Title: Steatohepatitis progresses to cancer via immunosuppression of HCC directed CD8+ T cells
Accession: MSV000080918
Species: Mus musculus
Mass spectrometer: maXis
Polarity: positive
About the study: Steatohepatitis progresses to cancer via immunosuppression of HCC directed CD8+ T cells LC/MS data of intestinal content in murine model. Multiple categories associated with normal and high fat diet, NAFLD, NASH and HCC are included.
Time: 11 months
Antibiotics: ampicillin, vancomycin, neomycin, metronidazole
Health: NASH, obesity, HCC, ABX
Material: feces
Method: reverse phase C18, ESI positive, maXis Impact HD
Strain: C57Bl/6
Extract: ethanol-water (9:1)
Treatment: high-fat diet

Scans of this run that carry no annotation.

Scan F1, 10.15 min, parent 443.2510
119.0829 12
121.0667 9
123.1151 10
135.1207 10
145.1013 8
165.1668 13
178.1680 6
191.0730 6
191.1807 7
202.0622 6
206.0981 6
211.1977 8
220.1742 6
239.1225 7
260.2518 8
276.1550 10
284.2470 12
305.1349 7
338.2855 6
361.1497 6
373.2049 11
374.0477 8
375.1073 6
428.2560 7
438.7885 7
441.3031 14
441.3800 8
443.2543 100

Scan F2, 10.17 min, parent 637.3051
101.0703 3
126.0249 5
147.1170 11
161.1316 6
197.0939 4
215.1464 5
245.2285 5
254.9830 4
298.0810 4
337.0243 18
342.8721 6
351.1673 4
393.0874 26
525.1764 43
542.2502 4
581.0767 4
581.1285 4
581.2403 68
582.1889 4
582.2487 19
621.4542 5
623.7921 4
634.3038 3
634.3933 8
634.4565 9
635.4194 11
635.4697 4
637.3066 100

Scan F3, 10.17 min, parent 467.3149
79.0208 7
98.9852 9
101.0630 8
127.0141 13
140.0662 8
155.0119 16
166.1040 9
183.0413 62
187.0365 8
189.1173 12
201.0543 22
339.2949 11
340.2299 8
340.8541 7
341.2746 12
341.3087 100
342.3086 32
391.3407 10
407.3735 8
423.3150 14
447.2847 13
449.3006 36
450.3077 9
464.3133 10
465.2350 11
465.3011 22
465.3626 11
467.3172 10

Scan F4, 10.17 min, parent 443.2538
90.9746 8
109.1006 16
111.1178 7
115.0535 8
117.0655 7
123.1210 11
127.0092 8
130.0555 8
149.0945 8
150.1399 8
151.1123 12
156.1001 8
163.1488 8
165.0870 8
185.1211 11
189.1310 8
219.1719 8
234.1127 8
247.1665 8
281.2252 9
291.1736 11
294.2807 8
358.0932 8
369.1702 9
427.3557 16
441.2942 12
441.3240 11
443.2535 100

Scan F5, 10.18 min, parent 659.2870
126.0221 2
139.1104 1
211.1736 2
219.1628 1
247.1413 2
269.1260 1
303.2862 1
320.1430 1
337.0330 1
338.0164 1
357.2931 2
366.1021 1
385.2725 1
406.2904 1
433.3334 1
453.2821 2
540.4368 2
559.4698 1
615.3023 1
640.4595 1
641.4554 1
655.4455 1
656.0164 2
656.4577 2
657.3774 3
657.4227 4
657.4745 9
659.2867 100

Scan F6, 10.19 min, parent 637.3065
147.1153 14
151.0142 3
181.0260 3
189.1700 3
227.0482 3
239.0466 7
337.0230 41
338.0265 3
339.0233 3
351.1722 3
355.0348 4
382.1778 3
388.8080 3
393.0871 15
469.1068 3
515.8226 3
525.1797 18
526.1819 4
581.2439 66
582.1727 3
582.2428 18
582.2935 3
600.4592 4
634.4512 4
634.4883 7
635.3978 5
635.4520 6
637.3060 100

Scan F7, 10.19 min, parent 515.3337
141.0779 2
159.0782 2
167.1056 2
175.0743 3
199.1440 2
227.1706 2
232.1051 2
234.0838 15
235.0600 2
235.0918 4
247.1693 2
257.2517 2
258.2089 2
291.1792 2
337.2542 3
341.3025 2
342.1711 2
351.2808 3
454.3412 2
462.2625 2
480.2865 2
498.3655 2
501.3985 4
512.3334 3
512.8880 2
513.2189 2
513.3200 70
515.3370 100

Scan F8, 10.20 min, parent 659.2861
217.1943 1
231.0953 1
298.1735 1
301.2131 1
333.2016 1
339.2071 1
347.2638 1
376.2663 1
480.3752 1
483.3746 1
491.2390 1
496.3512 1
534.4235 1
559.4711 1
575.3794 1
583.2513 1
639.3189 1
640.4792 1
641.4693 1
643.4062 1
655.4724 2
656.3859 2
656.4857 3
657.3165 1
657.3663 1
657.4654 10
657.5462 1
659.2875 100

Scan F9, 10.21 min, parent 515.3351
143.0850 2
175.1533 2
177.1009 2
191.1056 2
205.1501 2
213.1601 2
233.0632 2
234.0867 12
235.0905 3
247.1669 2
261.1439 2
287.3178 2
290.1891 3
318.2138 2
435.3179 2
467.2319 2
477.3875 2
480.2735 2
481.2786 2
497.3628 3
498.3495 2
499.3705 2
501.4034 2
511.6834 2
512.3386 4
513.1365 2
513.3190 46
515.3370 100

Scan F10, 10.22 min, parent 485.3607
121.1007 3
125.0986 3
138.0507 3
148.9997 4
191.0688 3
199.1277 3
201.1662 4
203.0660 3
217.0854 3
231.1433 2
239.1364 4
255.2258 3
257.1706 2
287.1362 3
322.2504 3
322.2874 3
323.2558 3
341.3054 3
408.9941 3
449.2996 4
450.3227 3
455.2832 3
482.3607 5
482.4010 4
483.3345 6
483.3804 14
483.4290 3
485.3583 100

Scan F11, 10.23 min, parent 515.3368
95.0864 2
112.0258 2
137.0575 2
151.1424 2
159.1123 2
169.0492 2
178.0532 2
187.1454 4
219.0663 3
234.0901 14
235.0946 7
275.1396 2
287.1709 3
290.1048 2
389.2977 2
414.2856 2
418.3365 3
457.3190 2
460.2821 3
463.2517 2
471.3426 3
480.2740 2
497.3551 7
512.1982 3
512.2778 4
512.3486 2
513.3193 40
515.3331 100

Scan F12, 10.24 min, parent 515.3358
95.0841 2
161.1376 2
163.0726 4
163.1125 2
175.1533 2
184.0739 2
190.0572 2
190.1329 3
211.1294 2
227.1467 2
234.0870 11
237.2397 2
246.1391 2
289.1779 2
290.1924 3
305.2613 3
327.2304 2
355.2639 2
418.3384 2
452.3158 2
453.3382 2
480.2728 2
483.3875 2
497.3245 2
497.3562 3
499.3821 2
513.3223 33
515.3345 100

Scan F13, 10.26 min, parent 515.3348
155.0871 2
161.0658 2
163.0804 2
170.0927 1
172.0872 2
175.0771 3
176.0827 2
177.0995 1
185.1369 2
186.0756 2
192.1069 2
202.1711 1
203.1491 1
219.2093 2
234.0850 6
235.0895 5
243.1737 2
246.1572 2
305.2426 3
400.2683 2
462.2741 2
463.2712 2
512.2715 2
512.3412 5
513.3184 42
513.3530 43
513.4193 2
515.3345 100

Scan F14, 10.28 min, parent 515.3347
81.0706 2
91.0484 1
163.0696 1
163.1089 1
219.1024 1
233.0770 2
234.0872 8
235.0968 6
235.1338 1
239.1744 1
239.2397 2
240.2401 3
290.2158 1
319.2158 1
386.3981 1
422.4114 1
462.2693 3
481.2815 1
481.3446 1
497.3669 1
499.3690 2
501.3909 3
512.3802 1
513.1741 1
513.2126 2
513.3198 37
513.4287 1
515.3329 100

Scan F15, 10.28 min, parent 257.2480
82.0710 16
83.0847 12
85.1028 11
99.1064 12
117.0886 12
125.0331 16
145.0984 8
149.0920 16
154.0850 10
170.0964 14
198.1222 6
239.1800 13
257.2496 100

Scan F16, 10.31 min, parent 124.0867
83.0625 5
124.0863 100

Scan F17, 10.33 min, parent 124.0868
123.0962 9
123.9593 4
124.0392 34
124.0857 100

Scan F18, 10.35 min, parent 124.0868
123.0585 4
123.0911 11
123.9640 3
124.0376 46
124.0860 100

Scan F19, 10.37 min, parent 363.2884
93.0454 8
95.0873 7
135.1203 5
147.1074 6
165.0821 5
167.0022 6
171.0437 5
204.0785 5
209.0846 7
219.1696 8
233.0595 6
235.1673 6
247.0195 9
251.2660 6
271.2131 8
283.1341 6
305.2474 8
331.2920 5
345.1637 7
361.2390 5
361.3073 9
361.3717 6
363.2834 100

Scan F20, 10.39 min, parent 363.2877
75.0300 9
93.0709 7
121.1028 9
136.0848 6
151.0932 7
231.1053 9
235.1359 5
247.1594 7
265.2198 5
269.2975 8
284.1059 8
288.9735 7
342.2429 9
343.2208 5
344.2975 8
357.2379 6
357.6560 4
361.1953 7
361.2289 7
361.2751 11
361.3120 7
363.2896 100

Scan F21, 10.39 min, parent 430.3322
81.0663 5
85.0304 6
97.1007 4
107.0832 5
109.1026 5
120.0817 94
149.0593 12
161.1349 6
166.0856 100
167.0879 13
168.0909 7
173.1339 6
194.9983 6
203.1297 6
227.9647 5
280.2636 6
280.2999 5
329.2483 5
338.2310 5
349.2227 11
383.3351 5
384.3254 13
412.3192 21
427.3488 7
428.2296 5
428.3434 15
428.3635 16
430.3291 57

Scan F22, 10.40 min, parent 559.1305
138.0649 3
163.1475 4
185.1331 4
188.1585 3
189.0589 3
189.1712 3
191.1909 3
225.0435 4
226.0662 3
227.0423 6
274.0845 4
291.0000 3
297.0896 3
299.0782 4
371.0324 3
371.1025 3
373.1026 8
374.0973 4
378.2393 3
399.3222 4
513.7658 4
555.7758 4
556.3838 6
556.4419 5
557.3026 4
557.3780 19
557.4598 12
559.1316 100

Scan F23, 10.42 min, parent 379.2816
79.0539 1
121.1054 1
135.1205 1
169.0137 1
179.1071 1
181.0507 1
189.0075 1
206.0406 1
215.1495 1
223.2468 1
238.0657 1
261.2198 1
267.0541 1
313.1566 1
315.2319 1
323.1499 1
337.1794 1
338.1866 1
339.1819 1
353.2732 1
355.1930 7
357.1952 2
361.3069 1
377.1794 2
377.2219 1
377.2649 3
377.3140 1
379.2820 100

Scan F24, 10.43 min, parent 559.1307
81.0719 3
121.1057 5
143.0870 4
143.1194 4
147.1247 3
174.0630 6
194.8962 4
225.0474 3
226.0496 4
263.2023 4
265.2740 4
285.9999 4
371.1046 4
372.1293 6
399.3201 5
428.3329 4
445.2520 4
503.3864 4
526.8577 4
539.4362 5
541.3741 7
543.3910 4
555.3875 9
556.4078 9
557.3095 5
557.3737 28
557.4589 22
559.1338 100

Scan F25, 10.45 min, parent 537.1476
163.1610 11
171.1172 16
223.0654 57
224.0400 14
224.0671 20
225.0422 32
234.0854 13
251.1968 19
269.1253 13
281.0468 11
282.2832 19
283.0377 13
285.0063 36
287.0094 13
297.0879 14
299.0584 30
301.0593 20
355.0703 37
356.0748 19
357.0701 14
371.1011 100
372.1000 35
373.1040 21
497.2825 18
519.4210 15
534.3522 12
535.2656 33
535.3871 31

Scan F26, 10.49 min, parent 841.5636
126.0509 1
138.0539 2
165.1249 1
186.0755 2
223.1340 5
241.1415 8
273.1288 1
277.2170 2
299.1038 2
300.1401 2
361.2405 2
379.2782 1
423.2713 10
424.2716 1
441.2815 13
442.2819 2
623.4176 4
625.4077 2
641.4254 3
642.4376 2
722.4741 1
837.4865 1
837.5431 2
838.5282 1
839.4500 2
839.5379 4
839.6234 2
841.5654 100

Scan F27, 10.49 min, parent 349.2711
117.0709 4
128.0414 3
135.1064 9
155.0372 5
160.0423 9
165.0115 5
179.1443 3
191.0863 5
213.0661 3
309.2258 3
309.9778 4
345.9691 3
346.7818 3
347.2129 7
347.2541 100
349.2740 79

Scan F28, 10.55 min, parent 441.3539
95.0841 3
108.0932 4
121.0662 4
121.0947 3
123.1113 3
130.0488 4
147.1169 3
154.0854 3
160.0551 5
179.1443 4
187.1134 3
233.1851 3
235.2437 4
245.2024 4
250.2339 4
257.2100 3
355.1971 5
358.1506 3
367.2303 3
385.2798 3
398.8617 3
414.3958 4
439.1841 4
439.2889 9
439.3358 11
439.3523 13
439.5055 5
441.3536 100

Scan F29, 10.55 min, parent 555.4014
95.0863 4
99.0764 3
107.0856 3
148.1189 3
153.1608 3
172.0589 3
177.1615 4
185.0787 3
191.1733 3
225.0473 3
234.0861 6
267.0024 3
282.2705 3
285.0117 5
299.0575 3
324.0812 3
371.1120 6
391.3696 3
511.3474 4
512.3130 3
519.4328 3
539.4362 4
540.4119 3
552.3646 3
553.2609 8
553.3883 15
553.5039 3
555.4019 100

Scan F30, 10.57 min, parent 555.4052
83.0502 4
182.1591 5
199.1623 4
225.0410 7
247.2417 4
279.1588 4
290.1610 5
297.0786 5
299.0682 4
300.0621 4
305.2513 5
317.0951 5
321.2371 6
329.2476 4
331.2266 4
331.2617 5
335.2119 5
372.1084 4
385.2111 6
426.1424 5
452.2308 4
507.3878 4
520.4516 4
535.4207 6
541.3921 4
542.5904 4
553.3859 46
555.3996 100

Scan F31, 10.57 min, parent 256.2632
83.0883 9
85.1001 10
97.1008 12
107.0848 10
111.1178 13
191.1404 7
195.0624 10
209.1928 9
228.1492 7
256.2665 100

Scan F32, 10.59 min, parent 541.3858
94.8666 6
113.0932 3
121.1017 4
141.0555 3
191.1010 3
207.1358 4
224.1057 5
233.1537 3
234.0587 3
234.0835 7
235.0935 4
244.1426 4
249.1729 3
262.1526 4
275.1636 3
300.1408 3
301.0686 3
320.2241 5
365.3009 4
366.3550 4
373.0629 3
383.2365 4
417.3421 5
525.3982 7
538.3813 4
538.5201 3
539.3654 28
541.3901 100

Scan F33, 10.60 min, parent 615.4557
95.0848 5
149.1178 5
173.1330 5
204.0896 5
219.2136 4
233.2342 6
235.1313 10
269.2101 4
289.1732 5
319.2169 4
321.2502 5
336.1730 5
355.2622 4
366.2956 5
527.4180 4
543.8756 5
559.4785 4
573.3721 4
589.5233 5
593.3256 4
595.4108 4
597.4377 9
599.4565 8
601.4302 4
612.4274 13
613.3824 9
613.4426 74
615.4578 100

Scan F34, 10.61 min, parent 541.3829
140.1406 5
149.0284 4
189.1261 7
217.1222 6
225.0376 7
228.1702 5
234.0835 12
235.0874 8
237.1012 5
249.1143 5
257.1485 5
263.1445 5
268.1372 5
276.2162 5
317.0654 5
372.0933 5
407.3004 6
422.3091 5
483.3275 6
505.4214 5
521.3583 5
531.9021 6
538.3599 5
538.3974 7
538.5730 5
539.2974 7
539.3719 30
541.3828 100

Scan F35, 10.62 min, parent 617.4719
106.0722 4
119.0769 4
133.0154 3
170.0521 4
177.1617 4
198.1107 4
199.1675 4
209.0943 3
231.2141 3
256.1123 3
263.1651 3
288.2816 3
318.2099 4
319.2215 6
339.1306 3
345.2675 4
370.2548 4
414.2629 4
465.2773 3
505.3311 4
517.3920 7
523.4035 4
555.4329 5
599.4614 5
601.4850 11
614.4492 34
615.4578 80
617.4762 100

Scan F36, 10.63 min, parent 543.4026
104.1093 5
122.1063 5
137.1312 5
139.0643 5
168.1388 7
174.9915 5
234.0876 15
247.1282 4
261.1481 5
289.2211 6
293.1632 5
305.2109 7
307.1027 5
321.2390 5
345.2500 4
368.7141 5
440.3545 5
447.0031 7
513.3602 5
526.2923 5
526.3864 10
527.4195 5
529.4152 8
540.3284 7
540.3868 26
541.3445 61
541.3825 95
543.3976 100

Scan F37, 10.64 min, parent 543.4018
86.0963 5
131.0848 6
135.0738 4
142.1409 4
155.0101 4
175.0728 6
203.0804 7
219.1429 4
234.0850 14
236.0993 5
239.1660 7
253.7190 4
290.1491 5
299.1608 6
302.2174 7
318.2209 6
320.2297 9
375.3297 5
426.2542 4
431.2668 4
498.6790 4
523.3730 9
525.3806 5
525.4674 8
529.4329 4
540.3763 24
541.3849 100
543.4015 93

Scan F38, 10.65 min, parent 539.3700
95.0899 8
125.1376 8
135.1156 7
163.0719 9
175.1501 8
224.0633 7
234.0887 7
243.1721 12
261.2232 8
272.1663 8
273.1106 9
282.2793 20
290.1920 9
318.2170 26
320.3327 7
365.2475 7
367.2000 7
463.0598 8
501.4026 14
520.2472 9
520.2829 7
522.4473 7
523.3739 10
536.3881 20
537.2827 20
537.3663 11
537.3862 16
539.3700 100

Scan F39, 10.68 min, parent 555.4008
95.0850 2
119.0886 2
126.0227 2
147.1143 2
221.0799 2
223.0651 5
225.0431 5
226.0200 2
229.1559 3
270.1506 2
277.2460 3
303.1610 2
305.1619 2
311.1961 2
321.1685 2
330.2018 2
335.2217 2
371.0983 4
401.2643 2
407.3646 2
441.1539 2
497.3440 3
523.4647 2
536.4410 2
539.4426 3
552.3865 5
553.3821 16
555.4012 100

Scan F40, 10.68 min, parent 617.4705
101.0655 6
124.0948 8
139.1140 4
161.1328 5
171.1189 10
241.1915 4
265.1944 6
293.3307 4
304.1678 5
318.2233 5
325.2823 5
335.1754 5
336.1800 4
389.3746 5
435.3471 4
466.9245 4
494.3590 6
506.1899 4
589.4598 5
598.4418 5
599.4744 10
600.4711 9
602.5063 5
614.3957 6
614.4514 52
615.4043 14
615.4581 100
617.4792 100

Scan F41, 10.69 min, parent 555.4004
97.0963 2
132.0455 3
139.1572 2
142.0561 2
191.1761 3
197.0827 5
201.0898 3
223.0606 3
233.0511 2
250.0829 2
263.2083 2
263.2335 3
315.2350 2
318.2154 2
355.0681 3
357.0660 3
368.2319 4
371.0808 3
371.1077 4
433.3242 2
499.3462 6
511.1928 2
540.4443 7
552.3456 3
552.3756 3
553.2609 4
553.3882 21
555.4041 100

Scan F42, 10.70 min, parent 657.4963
132.1075 5
140.0702 9
170.1261 6
187.1483 7
241.1539 6
355.1951 7
378.2811 5
504.4464 6
517.3985 5
519.4030 5
552.3251 6
554.5223 8
577.4683 6
595.3666 9
617.3756 5
623.4730 5
626.1771 7
636.4487 7
639.4506 7
641.4818 7
641.5878 5
654.1739 5
654.4462 21
654.4920 9
655.3987 12
655.4474 43
655.4874 27
657.5024 100

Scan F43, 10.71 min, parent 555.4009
81.0672 1
149.1453 2
201.1661 1
202.0910 2
210.0107 1
220.2093 2
261.2515 3
263.1339 1
277.2120 2
307.2563 2
330.2747 2
331.9398 1
361.3110 1
363.2449 1
363.3398 1
371.1030 6
434.3694 1
440.3443 2
496.2863 1
517.4094 2
529.8148 1
534.4406 2
535.4581 2
537.4213 2
539.4077 2
539.4425 2
553.3763 18
555.4010 100

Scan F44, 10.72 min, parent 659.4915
97.1034 4
104.1051 6
116.0715 4
126.0215 7
126.0558 4
163.1393 6
171.0777 4
211.1417 4
261.2599 4
303.2220 6
347.2387 7
353.2321 5
360.2299 5
470.3265 4
597.4561 5
623.4714 11
639.4599 6
641.4739 5
642.4803 10
656.3455 4
656.4178 7
656.4682 19
657.3429 9
657.4198 21
657.4758 93
657.5054 100
657.9468 4
659.4848 63

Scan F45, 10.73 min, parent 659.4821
136.0859 6
177.1282 5
195.0040 5
200.9930 5
310.0944 5
319.2652 5
330.1755 5
331.2614 5
364.1620 6
364.2265 6
378.2701 7
421.9648 5
439.1959 6
558.0012 5
559.4636 6
602.7128 6
621.4271 5
639.4582 8
640.4567 6
642.3635 6
645.4424 6
656.3937 7
656.4625 13
656.4977 16
657.3917 14
657.4698 88
657.5041 100
659.4890 60

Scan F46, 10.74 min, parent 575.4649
101.0711 19
135.1179 17
149.0955 19
157.0866 13
175.1463 11
203.1731 11
244.1311 13
251.2114 12
275.2232 12
277.2147 30
279.2323 21
294.1238 11
336.1161 12
355.1153 12
359.2478 11
389.3534 12
391.3401 11
392.3531 12
541.4676 14
557.4606 32
558.4401 12
559.3874 18
559.4750 34
560.4412 12
572.4069 36
573.3385 27
573.4094 100
575.4636 68

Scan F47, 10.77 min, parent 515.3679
79.0522 6
149.0954 6
149.1352 5
163.0332 6
175.1072 7
191.0669 6
211.0924 7
211.1512 7
217.1253 5
223.9501 7
231.1342 6
235.0914 8
269.2374 7
274.1873 6
277.2219 9
306.2589 9
321.0867 7
346.1541 6
363.2993 5
389.3597 7
407.3168 6
480.2773 10
497.3549 9
499.3750 9
500.3841 6
513.3152 43
513.3535 87
515.3710 100

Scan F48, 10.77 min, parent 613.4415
81.0689 9
119.0850 10
121.1000 7
136.0806 7
147.0758 7
256.2630 10
279.2479 10
283.2695 8
299.0584 7
301.1429 7
331.1955 8
358.3030 8
436.4255 7
455.2771 9
463.2215 7
517.4200 9
545.5427 8
553.2659 7
592.7492 8
594.3918 8
594.4203 8
595.4965 8
609.4462 9
610.3569 9
610.4138 19
611.4225 59
611.4883 9
613.4374 100

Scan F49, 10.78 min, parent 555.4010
95.0873 4
129.0714 3
145.1004 3
149.1293 3
151.1506 3
171.1103 3
195.1232 3
232.0507 3
237.2491 3
257.1570 3
263.2359 4
304.2731 3
365.3301 4
372.0861 3
377.3425 3
387.3286 3
391.3491 6
449.3627 3
461.3755 3
472.2816 4
485.3653 4
516.4573 3
530.3318 3
542.3776 3
552.4323 3
553.2780 4
553.3817 44
555.4038 100

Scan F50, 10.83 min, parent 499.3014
83.0845 4
95.0893 4
119.0860 4
126.0224 3
139.0770 6
140.0670 5
142.9404 4
151.1127 4
188.0152 3
215.2675 4
226.0391 4
226.9336 3
243.1671 5
252.2013 4
258.9651 4
273.2291 4
303.2357 4
304.2319 4
305.1544 4
339.3129 5
408.2135 4
413.8694 5
441.3423 7
466.3191 3
496.3405 8
497.2834 6
497.3659 31
499.3050 100

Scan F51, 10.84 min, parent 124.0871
115.9632 6
124.0867 100
